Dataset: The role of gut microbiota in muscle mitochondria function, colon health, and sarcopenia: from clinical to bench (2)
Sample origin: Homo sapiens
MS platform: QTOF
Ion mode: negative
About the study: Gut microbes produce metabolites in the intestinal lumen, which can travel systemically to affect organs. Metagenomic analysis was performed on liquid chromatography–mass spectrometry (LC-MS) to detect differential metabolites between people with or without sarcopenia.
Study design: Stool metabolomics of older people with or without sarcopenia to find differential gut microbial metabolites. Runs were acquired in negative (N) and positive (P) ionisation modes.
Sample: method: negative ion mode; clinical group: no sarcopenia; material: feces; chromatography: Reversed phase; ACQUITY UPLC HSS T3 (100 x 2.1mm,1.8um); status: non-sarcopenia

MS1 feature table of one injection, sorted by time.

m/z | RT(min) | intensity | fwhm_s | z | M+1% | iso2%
103.977 | 0.20 | 3.1e2 | 8 | - | - | -
605.884 | 0.23 | 3.0e2 | 7 | - | - | -
155.977 | 0.35 | 2.6e2 | 6 | - | - | -
605.884 | 0.38 | 2.7e2 | 7 | - | - | -
103.977 | 0.41 | 3.0e2 | 5 | - | - | -
379.920 | 0.43 | 2.8e2 | 3 | - | - | -
1033.234 | 0.49 | 2.7e2 | 4 | - | - | -
299.906 | 0.61 | 3.1e2 | 5 | - | - | -
103.977 | 0.63 | 3.5e2 | 6 | - | - | -
207.967 | 0.68 | 9.1e2 | 3 | - | - | -
523.015 | 0.68 | 7.8e2 | 2 | - | - | -
147.946 | 0.68 | 4.0e2 | 2 | - | - | -
162.940 | 0.69 | 7.4e2 | 1 | - | - | -
194.989 | 0.69 | 5.1e2 | 5 | - | - | -
481.956 | 0.70 | 4.9e2 | 2 | - | - | -
485.002 | 0.70 | 3.2e2 | 2 | - | - | -
305.022 | 0.70 | 1.3e3 | 3 | - | - | -
402.999 | 0.70 | 1.2e3 | 3 | - | - | -
598.952 | 0.70 | 7.5e2 | 2 | - | - | -
560.984 | 0.70 | 6.4e2 | 3 | - | - | -
658.961 | 0.70 | 5.8e2 | 2 | - | - | -
287.110 | 0.70 | 5.6e2 | 5 | - | - | -
518.948 | 0.70 | 5.1e2 | 2 | - | - | -
538.990 | 0.70 | 4.8e2 | 3 | - | - | -
437.921 | 0.70 | 4.8e2 | 2 | - | - | -
614.926 | 0.71 | 1.3e3 | 2 | - | - | -
227.101 | 0.71 | 1.1e3 | 5 | - | - | -
630.900 | 0.71 | 1.1e3 | 2 | - | - | -
576.958 | 0.71 | 1.0e3 | 3 | - | - | -
254.968 | 0.71 | 1.0e3 | 3 | - | - | -
500.976 | 0.71 | 1.0e3 | 3 | - | - | -
436.946 | 0.71 | 8.4e2 | 2 | - | - | -
548.897 | 0.71 | 7.3e2 | 2 | - | - | -
592.932 | 0.71 | 7.1e2 | 2 | - | - | -
338.969 | 0.71 | 6.1e2 | 2 | - | - | -
354.943 | 0.71 | 5.9e2 | 2 | - | - | -
674.934 | 0.71 | 5.0e2 | 2 | - | - | -
452.919 | 0.71 | 4.8e2 | 2 | - | - | -
284.125 | 0.72 | 1.0e3 | 4 | - | - | -
216.919 | 0.72 | 8.1e2 | 3 | - | - | -
243.075 | 0.72 | 7.9e2 | 4 | - | - | -
578.957 | 0.72 | 5.0e2 | 2 | - | - | -
322.081 | 0.72 | 4.8e2 | 2 | - | - | -
333.059 | 0.72 | 4.5e2 | 2 | - | - | -
243.018 | 0.74 | 1.0e3 | 3 | - | - | -
214.049 | 0.74 | 6.6e2 | 3 | - | - | -
454.938 | 0.74 | 4.4e2 | 3 | - | - | -
228.036 | 0.74 | 1.4e3 | 3 | - | - | -
230.051 | 0.74 | 1.0e3 | 2 | - | - | -
192.958 | 0.74 | 7.1e2 | 2 | - | - | -
79.958 | 0.75 | 1.4e3 | 5 | - | - | -
185.022 | 0.75 | 1.2e3 | 2 | - | - | -
217.030 | 0.75 | 1.1e3 | 2 | - | - | -
257.934 | 0.75 | 1.0e3 | 2 | - | - | -
118.970 | 0.75 | 1.0e3 | 3 | - | - | -
181.072 | 0.75 | 9.7e2 | 5 | - | - | -
170.044 | 0.75 | 8.6e2 | 4 | - | - | -
241.960 | 0.75 | 8.5e2 | 2 | - | - | -
193.996 | 0.75 | 5.5e2 | 2 | - | - | -
227.065 | 0.75 | 3.3e2 | 3 | - | - | -
174.088 | 0.76 | 1.4e3 | 6 | - | - | -
134.944 | 0.76 | 7.2e2 | 4 | - | - | -
154.062 | 0.76 | 6.0e2 | 8 | - | - | -
94.981 | 0.76 | 4.7e2 | 2 | - | - | -
326.013 | 0.76 | 4.3e2 | 2 | - | - | -
312.925 | 0.76 | 3.7e2 | 5 | - | - | -
186.018 | 0.77 | 4.8e2 | 4 | - | - | -
221.012 | 0.77 | 4.6e2 | 2 | - | - | -
328.901 | 0.77 | 4.2e2 | 2 | - | - | -
216.029 | 0.77 | 4.0e2 | 2 | - | - | -
305.023 | 0.77 | 3.6e2 | 2 | - | - | -
272.065 | 0.77 | 3.6e2 | 2 | - | - | -
218.040 | 0.78 | 1.4e3 | 3 | - | - | -
494.957 | 0.78 | 1.3e3 | 2 | - | - | -
266.004 | 0.78 | 1.2e3 | 4 | - | - | -
320.996 | 0.78 | 1.2e3 | 3 | - | - | -
548.897 | 0.78 | 7.1e2 | 2 | - | - | -
436.946 | 0.78 | 6.8e2 | 2 | - | - | -
363.981 | 0.78 | 6.2e2 | 3 | - | - | -
194.947 | 0.78 | 5.1e2 | 4 | - | - | -
241.081 | 0.78 | 4.6e2 | 3 | - | - | -
379.955 | 0.78 | 4.5e2 | 2 | - | - | -
256.091 | 0.78 | 4.3e2 | 3 | - | - | -
317.146 | 0.78 | 3.7e2 | 8 | - | - | -
326.169 | 0.78 | 3.7e2 | 2 | - | - | -
183.126 | 0.79 | 1.4e3 | 3 | - | - | -
223.138 | 0.79 | 8.5e2 | 3 | - | - | -
345.250 | 0.79 | 8.0e2 | 4 | - | - | -
196.059 | 0.79 | 7.6e2 | 2 | - | - | -
212.032 | 0.79 | 6.0e2 | 2 | - | - | -
184.060 | 0.79 | 5.5e2 | 3 | - | - | -
149.102 | 0.80 | 6.6e2 | 3 | - | - | -
100.041 | 0.81 | 1.4e3 | 4 | - | - | -
152.083 | 0.81 | 1.4e3 | 2 | - | - | -
132.067 | 0.81 | 1.0e3 | 3 | - | - | -
220.082 | 0.81 | 9.5e2 | 4 | - | - | -
142.051 | 0.81 | 7.1e2 | 3 | - | - | -
341.109 | 0.81 | 6.8e2 | 3 | - | - | -
300.126 | 0.81 | 6.5e2 | 2 | - | - | -
981.016 | 0.81 | 5.2e2 | 20 | - | - | -
185.093 | 0.81 | 5.0e2 | 4 | - | - | -
83.014 | 0.81 | 4.9e2 | 5 | - | - | -
177.077 | 0.81 | 4.4e2 | 2 | - | - | -
121.041 | 0.82 | 1.4e3 | 2 | - | - | -
341.152 | 0.82 | 1.2e3 | 2 | - | - | -
360.140 | 0.82 | 1.2e3 | 2 | - | - | -
144.067 | 0.82 | 1.1e3 | 4 | - | - | -
131.035 | 0.82 | 1.1e3 | 4 | - | - | -
146.082 | 0.82 | 9.9e2 | 4 | - | - | -
203.104 | 0.82 | 8.1e2 | 4 | - | - | -
165.022 | 0.82 | 7.5e2 | 2 | - | - | -
158.082 | 0.82 | 7.4e2 | 3 | - | - | -
80.039 | 0.82 | 6.5e2 | 2 | - | - | -
84.046 | 0.82 | 6.2e2 | 3 | - | - | -
165.077 | 0.82 | 5.8e2 | 2 | - | - | -
209.066 | 0.82 | 5.3e2 | 4 | - | - | -
237.097 | 0.82 | 3.2e2 | 2 | - | - | -
222.098 | 0.82 | 2.9e2 | 2 | - | - | -
122.025 | 0.83 | 1.2e3 | 3 | - | - | -
200.056 | 0.83 | 1.0e3 | 4 | - | - | -
187.072 | 0.83 | 9.7e2 | 3 | - | - | -
383.119 | 0.83 | 9.5e2 | 3 | - | - | -
217.119 | 0.83 | 9.0e2 | 2 | - | - | -
180.030 | 0.83 | 7.6e2 | 3 | - | - | -
142.087 | 0.83 | 7.5e2 | 2 | - | - | -
156.067 | 0.83 | 7.1e2 | 3 | - | - | -
136.040 | 0.83 | 6.6e2 | 4 | - | - | -
334.074 | 0.83 | 5.9e2 | 3 | - | - | -
198.074 | 0.83 | 5.2e2 | 4 | - | - | -
105.019 | 0.84 | 1.4e3 | 4 | - | - | -
177.040 | 0.84 | 1.2e3 | 3 | - | - | -
337.161 | 0.84 | 1.2e3 | 2 | - | - | -
73.030 | 0.84 | 1.1e3 | 3 | - | - | -
93.046 | 0.84 | 6.8e2 | 3 | - | - | -
99.009 | 0.84 | 6.3e2 | 3 | - | - | -
176.056 | 0.84 | 5.4e2 | 3 | - | - | -
201.124 | 0.84 | 5.4e2 | 2 | - | - | -
253.092 | 0.84 | 5.4e2 | 3 | - | - | -
216.088 | 0.84 | 5.1e2 | 2 | - | - | -
251.077 | 0.84 | 5.0e2 | 3 | - | - | -
127.040 | 0.84 | 4.9e2 | 2 | - | - | -
117.056 | 0.84 | 4.7e2 | 2 | - | - | -
201.088 | 0.84 | 4.4e2 | 2 | - | - | -
347.110 | 0.84 | 4.1e2 | 2 | - | - | -
377.084 | 0.84 | 4.1e2 | 3 | - | - | -
405.113 | 0.84 | 4.0e2 | 3 | - | - | -
194.048 | 0.84 | 3.9e2 | 2 | - | - | -
312.040 | 0.84 | 2.6e2 | 2 | - | - | -
237.061 | 0.84 | 1.4e3 | 3 | - | - | -
129.020 | 0.84 | 1.3e3 | 3 | - | - | -
103.040 | 0.84 | 1.3e3 | 3 | - | - | -
356.030 | 0.84 | 1.2e3 | 7 | - | - | -
158.046 | 0.84 | 8.8e2 | 5 | - | - | -
191.055 | 0.84 | 8.4e2 | 3 | - | - | -
256.059 | 0.84 | 8.1e2 | 4 | - | - | -
215.104 | 0.84 | 7.7e2 | 3 | - | - | -
117.020 | 0.84 | 7.1e2 | 5 | - | - | -
137.036 | 0.84 | 6.8e2 | 2 | - | - | -
143.035 | 0.84 | 6.7e2 | 4 | - | - | -
160.062 | 0.84 | 6.5e2 | 8 | - | - | -
329.108 | 0.84 | 6.5e2 | 2 | - | - | -
230.066 | 0.84 | 6.3e2 | 3 | - | - | -
159.030 | 0.84 | 6.1e2 | 3 | - | - | -
189.040 | 0.84 | 5.7e2 | 3 | - | - | -
97.030 | 0.84 | 5.4e2 | 4 | - | - | -
303.119 | 0.84 | 4.9e2 | 2 | - | - | -
145.014 | 0.84 | 4.8e2 | 2 | - | - | -
275.087 | 0.84 | 4.8e2 | 2 | - | - | -
190.071 | 0.84 | 4.7e2 | 2 | - | - | -
94.030 | 0.84 | 4.7e2 | 3 | - | - | -
112.041 | 0.84 | 4.2e2 | 2 | - | - | -
186.077 | 0.84 | 3.2e2 | 2 | - | - | -
285.107 | 0.84 | 2.6e2 | 3 | - | - | -
148.043 | 0.85 | 1.2e3 | 2 | - | - | -
243.062 | 0.85 | 1.1e3 | 3 | - | - | -
351.056 | 0.85 | 1.1e3 | 3 | - | - | -
185.022 | 0.85 | 9.0e2 | 2 | - | - | -
386.093 | 0.85 | 8.6e2 | 3 | - | - | -
157.014 | 0.85 | 8.1e2 | 4 | - | - | -
246.098 | 0.85 | 7.9e2 | 3 | - | - | -
217.035 | 0.85 | 7.7e2 | 3 | - | - | -
207.051 | 0.85 | 6.6e2 | 3 | - | - | -
197.068 | 0.85 | 5.7e2 | 2 | - | - | -
366.114 | 0.85 | 5.6e2 | 2 | - | - | -
110.959 | 0.85 | 5.4e2 | 4 | - | - | -
233.066 | 0.85 | 5.3e2 | 2 | - | - | -
249.061 | 0.85 | 5.0e2 | 2 | - | - | -
115.040 | 0.85 | 4.7e2 | 12 | - | - | -
243.018 | 0.85 | 4.6e2 | 3 | - | - | -
173.046 | 0.86 | 5.9e2 | 3 | - | - | -
215.032 | 0.86 | 4.0e2 | 5 | - | - | -
170.045 | 0.86 | 3.8e2 | 4 | - | - | -
180.067 | 0.87 | 1.0e3 | 7 | - | - | -
80.965 | 0.87 | 3.5e2 | 7 | - | - | -
300.039 | 0.87 | 3.2e2 | 3 | - | - | -
176.981 | 0.88 | 5.7e2 | 3 | - | - | -
162.939 | 0.88 | 3.8e2 | 3 | - | - | -
219.978 | 0.89 | 1.4e3 | 6 | - | - | -
192.958 | 0.89 | 6.3e2 | 13 | - | - | -
204.000 | 0.89 | 5.9e2 | 3 | - | - | -
173.013 | 0.89 | 5.5e2 | 4 | - | - | -
178.958 | 0.89 | 4.4e2 | 3 | - | - | -
225.932 | 0.89 | 5.7e2 | 7 | - | - | -
119.947 | 0.89 | 5.7e2 | 5 | - | - | -
267.073 | 0.90 | 5.2e2 | 9 | - | - | -
982.987 | 0.91 | 9.1e2 | 8 | - | - | -
169.017 | 0.91 | 5.4e2 | 4 | - | - | -
132.991 | 0.91 | 3.6e2 | 5 | - | - | -
121.923 | 0.91 | 3.3e2 | 3 | - | - | -
103.977 | 0.92 | 4.2e2 | 3 | - | - | -
180.030 | 0.92 | 3.9e2 | 4 | - | - | -
259.021 | 0.93 | 3.0e2 | 3 | - | - | -
178.952 | 0.93 | 2.8e2 | 3 | - | - | -
122.025 | 0.94 | 1.4e3 | 6 | - | - | -
78.035 | 0.94 | 1.2e3 | 5 | - | - | -
243.898 | 0.94 | 4.5e2 | 4 | - | - | -
146.939 | 0.94 | 3.1e2 | 6 | - | - | -
103.920 | 0.94 | 2.8e2 | 3 | - | - | -
125.874 | 0.95 | 1.2e3 | 3 | - | - | -
219.848 | 0.95 | 9.8e2 | 2 | - | - | -
127.871 | 0.95 | 8.5e2 | 3 | - | - | -
527.086 | 0.95 | 3.7e2 | 4 | - | - | -
82.954 | 0.95 | 2.8e2 | 4 | - | - | -
143.865 | 0.96 | 1.3e3 | 4 | - | - | -
165.913 | 0.96 | 6.9e2 | 7 | - | - | -
116.928 | 0.96 | 4.1e2 | 5 | - | - | -
406.980 | 0.97 | 3.8e2 | 2 | - | - | -
116.054 | 0.99 | 1.3e3 | 6 | - | - | -
245.022 | 0.99 | 3.3e2 | 5 | - | - | -
514.893 | 0.99 | 2.8e2 | 3 | - | - | -
291.988 | 0.99 | 9.9e2 | 13 | - | - | -
133.051 | 0.99 | 7.7e2 | 8 | - | - | -
121.041 | 0.99 | 3.6e2 | 2 | - | - | -
59.015 | 1.00 | 1.3e3 | 4 | - | - | -
301.047 | 1.00 | 1.2e3 | 2 | - | - | -
241.026 | 1.00 | 5.5e2 | 3 | - | - | -
156.990 | 1.00 | 4.6e2 | 3 | - | - | -
173.013 | 1.00 | 4.3e2 | 2 | - | - | -
244.166 | 1.00 | 3.7e2 | 2 | - | - | -
184.062 | 1.00 | 3.6e2 | 4 | - | - | -
141.017 | 1.01 | 1.4e3 | 6 | - | - | -
130.943 | 1.01 | 8.5e2 | 8 | - | - | -
110.073 | 1.01 | 7.6e2 | 2 | - | - | -
232.975 | 1.01 | 6.2e2 | 5 | - | - | -
226.978 | 1.01 | 6.2e2 | 6 | - | - | -
151.061 | 1.01 | 5.7e2 | 5 | - | - | -
199.805 | 1.02 | 5.7e2 | 5 | - | - | -
181.010 | 1.02 | 3.7e2 | 3 | - | - | -
281.247 | 1.02 | 3.0e2 | 6 | - | - | -
147.946 | 1.04 | 4.8e2 | 4 | - | - | -
207.967 | 1.04 | 4.6e2 | 7 | - | - | -
145.967 | 1.05 | 3.4e2 | 5 | - | - | -
113.989 | 1.05 | 3.2e2 | 6 | - | - | -
103.977 | 1.06 | 3.2e2 | 3 | - | - | -
93.046 | 1.07 | 1.0e3 | 2 | - | - | -
514.892 | 1.07 | 2.8e2 | 5 | - | - | -
525.208 | 1.08 | 6.2e2 | 2 | - | - | -
378.917 | 1.08 | 4.8e2 | 39 | - | - | -
137.035 | 1.09 | 6.3e2 | 4 | - | - | -
165.913 | 1.09 | 5.7e2 | 4 | - | - | -
145.062 | 1.09 | 3.8e2 | 7 | - | - | -
164.836 | 1.10 | 1.4e3 | 2 | - | - | -
255.821 | 1.10 | 9.6e2 | 1 | - | - | -
187.109 | 1.10 | 4.8e2 | 2 | - | - | -
225.930 | 1.10 | 4.8e2 | 5 | - | - | -
329.109 | 1.11 | 3.5e2 | 3 | - | - | -
133.051 | 1.12 | 1.1e3 | 3 | - | - | -
386.093 | 1.12 | 7.8e2 | 2 | - | - | -
101.025 | 1.12 | 5.3e2 | 7 | - | - | -
173.093 | 1.12 | 4.9e2 | 3 | - | - | -
97.961 | 1.12 | 3.9e2 | 3 | - | - | -
323.099 | 1.13 | 1.2e3 | 2 | - | - | -
82.954 | 1.13 | 8.6e2 | 3 | - | - | -
102.056 | 1.13 | 8.4e2 | 3 | - | - | -
217.119 | 1.13 | 6.0e2 | 2 | - | - | -
158.046 | 1.13 | 3.7e2 | 5 | - | - | -
336.104 | 1.14 | 5.4e2 | 2 | - | - | -
88.041 | 1.14 | 3.2e2 | 6 | - | - | -
279.038 | 1.14 | 1.3e3 | 2 | - | - | -
406.981 | 1.14 | 1.0e3 | 3 | - | - | -
404.112 | 1.14 | 6.7e2 | 2 | - | - | -
155.046 | 1.14 | 6.5e2 | 3 | - | - | -
281.035 | 1.14 | 5.5e2 | 2 | - | - | -
320.885 | 1.14 | 4.7e2 | 2 | - | - | -
279.992 | 1.14 | 4.4e2 | 2 | - | - | -
384.934 | 1.14 | 3.7e2 | 17 | - | - | -
286.906 | 1.15 | 9.5e2 | 2 | - | - | -
245.022 | 1.15 | 5.7e2 | 2 | - | - | -
200.056 | 1.15 | 4.5e2 | 4 | - | - | -
527.087 | 1.15 | 3.7e2 | 7 | - | - | -
149.918 | 1.15 | 3.2e2 | 3 | - | - | -
218.003 | 1.16 | 5.5e2 | 3 | - | - | -
291.988 | 1.16 | 4.3e2 | 4 | - | - | -
123.902 | 1.16 | 2.6e2 | 3 | - | - | -
245.113 | 1.17 | 7.7e2 | 6 | - | - | -
173.082 | 1.17 | 5.6e2 | 4 | - | - | -
130.944 | 1.18 | 4.2e2 | 4 | - | - | -
287.997 | 1.19 | 2.6e2 | 2 | - | - | -
223.841 | 1.19 | 2.4e2 | 4 | - | - | -
186.077 | 1.19 | 6.6e2 | 2 | - | - | -
165.913 | 1.19 | 3.9e2 | 5 | - | - | -
263.911 | 1.19 | 3.9e2 | 4 | - | - | -
113.025 | 1.20 | 7.8e2 | 7 | - | - | -
220.991 | 1.20 | 4.4e2 | 3 | - | - | -
294.974 | 1.21 | 3.7e2 | 3 | - | - | -
212.091 | 1.21 | 3.1e2 | 2 | - | - | -
393.892 | 1.21 | 2.4e2 | 2 | - | - | -
216.910 | 1.23 | 3.1e2 | 3 | - | - | -
260.002 | 1.23 | 2.6e2 | 2 | - | - | -
206.022 | 1.24 | 1.0e3 | 5 | - | - | -
240.994 | 1.24 | 9.9e2 | 4 | - | - | -
210.940 | 1.24 | 5.8e2 | 4 | - | - | -
256.961 | 1.24 | 4.4e2 | 4 | - | - | -
219.012 | 1.24 | 3.8e2 | 3 | - | - | -
194.967 | 1.24 | 3.3e2 | 3 | - | - | -
251.987 | 1.24 | 2.7e2 | 4 | - | - | -
296.007 | 1.24 | 7.9e2 | 3 | - | - | -
249.903 | 1.24 | 5.7e2 | 3 | - | - | -
291.984 | 1.24 | 5.7e2 | 3 | - | - | -
147.977 | 1.24 | 5.1e2 | 4 | - | - | -
175.972 | 1.24 | 4.9e2 | 3 | - | - | -
164.058 | 1.24 | 4.8e2 | 3 | - | - | -
279.857 | 1.25 | 1.2e3 | 4 | - | - | -
265.077 | 1.25 | 8.5e2 | 4 | - | - | -
221.987 | 1.25 | 7.2e2 | 6 | - | - | -
243.914 | 1.25 | 4.1e2 | 2 | - | - | -
272.928 | 1.25 | 3.4e2 | 4 | - | - | -
279.891 | 1.25 | 3.2e2 | 2 | - | - | -
241.884 | 1.26 | 1.3e3 | 4 | - | - | -
277.860 | 1.26 | 1.2e3 | 4 | - | - | -
99.009 | 1.26 | 1.2e3 | 4 | - | - | -
120.038 | 1.26 | 7.5e2 | 4 | - | - | -
94.031 | 1.26 | 6.0e2 | 3 | - | - | -
271.924 | 1.26 | 6.0e2 | 5 | - | - | -
236.969 | 1.26 | 2.6e2 | 2 | - | - | -
243.881 | 1.27 | 8.7e2 | 5 | - | - | -
147.067 | 1.27 | 6.5e2 | 7 | - | - | -
181.017 | 1.28 | 4.6e2 | 2 | - | - | -
135.031 | 1.28 | 1.2e3 | 4 | - | - | -
303.050 | 1.29 | 7.0e2 | 4 | - | - | -
227.067 | 1.29 | 6.9e2 | 3 | - | - | -
330.069 | 1.29 | 5.8e2 | 4 | - | - | -
391.937 | 1.29 | 3.0e2 | 2 | - | - | -
153.032 | 1.30 | 4.1e2 | 2 | - | - | -
282.084 | 1.32 | 1.2e3 | 3 | - | - | -
227.931 | 1.33 | 2.7e2 | 4 | - | - | -
184.886 | 1.34 | 4.8e2 | 7 | - | - | -
165.042 | 1.34 | 3.3e2 | 4 | - | - | -
59.014 | 1.34 | 2.7e2 | 3 | - | - | -
97.960 | 1.36 | 4.1e2 | 29 | - | - | -
167.909 | 1.36 | 3.4e2 | 3 | - | - | -
981.016 | 1.36 | 3.1e2 | 18 | - | - | -
179.841 | 1.38 | 9.3e2 | 76 | - | - | -
384.934 | 1.38 | 3.7e2 | 10 | - | - | -
955.968 | 1.38 | 2.5e2 | 4 | - | - | -
103.040 | 1.41 | 1.1e3 | 4 | - | - | -
227.904 | 1.42 | 5.9e2 | 61 | - | - | -
281.248 | 1.42 | 3.3e2 | 10 | - | - | -
110.985 | 1.42 | 3.2e2 | 16 | - | - | -
125.036 | 1.43 | 1.0e3 | 5 | - | - | -
215.140 | 1.43 | 4.6e2 | 5 | - | - | -
144.066 | 1.43 | 3.6e2 | 4 | - | - | -
149.918 | 1.43 | 3.5e2 | 13 | - | - | -
151.887 | 1.43 | 3.4e2 | 25 | - | - | -
245.869 | 1.43 | 3.2e2 | 7 | - | - | -
315.144 | 1.44 | 5.1e2 | 4 | - | - | -
135.031 | 1.45 | 5.1e2 | 6 | - | - | -
247.840 | 1.45 | 3.3e2 | 9 | - | - | -
115.041 | 1.48 | 1.1e3 | 6 | - | - | -
180.053 | 1.48 | 7.9e2 | 6 | - | - | -
196.048 | 1.48 | 7.7e2 | 6 | - | - | -
201.889 | 1.48 | 1.0e3 | 70 | - | - | -
186.883 | 1.48 | 4.6e2 | 61 | - | - | -
266.089 | 1.49 | 6.1e2 | 5 | - | - | -
495.169 | 1.49 | 4.9e2 | 5 | - | - | -
184.885 | 1.50 | 5.0e2 | 73 | - | - | -
468.149 | 1.50 | 3.5e2 | 5 | - | - | -
139.873 | 1.50 | 2.7e2 | 5 | - | - | -
216.909 | 1.53 | 3.0e2 | 4 | - | - | -
232.975 | 1.53 | 2.9e2 | 4 | - | - | -
269.914 | 1.53 | 7.5e2 | 65 | - | - | -
138.056 | 1.53 | 5.7e2 | 10 | - | - | -
253.861 | 1.54 | 1.1e3 | 5 | - | - | -
251.863 | 1.54 | 1.0e3 | 5 | - | - | -
200.863 | 1.54 | 7.4e2 | 6 | - | - | -
217.883 | 1.55 | 1.2e3 | 6 | - | - | -
202.861 | 1.55 | 6.2e2 | 6 | - | - | -
275.907 | 1.55 | 6.0e2 | 6 | - | - | -
277.904 | 1.55 | 4.5e2 | 5 | - | - | -
267.938 | 1.55 | 3.1e2 | 12 | - | - | -
239.931 | 1.56 | 9.5e2 | 5 | - | - | -
179.039 | 1.56 | 5.5e2 | 5 | - | - | -
241.928 | 1.56 | 5.0e2 | 4 | - | - | -
219.880 | 1.56 | 2.9e2 | 3 | - | - | -
182.046 | 1.57 | 1.2e3 | 9 | - | - | -
255.858 | 1.57 | 4.7e2 | 6 | - | - | -
283.068 | 1.58 | 1.1e3 | 5 | - | - | -
151.026 | 1.58 | 4.2e2 | 4 | - | - | -
197.032 | 1.60 | 9.7e2 | 5 | - | - | -
193.816 | 1.61 | 4.2e2 | 44 | - | - | -
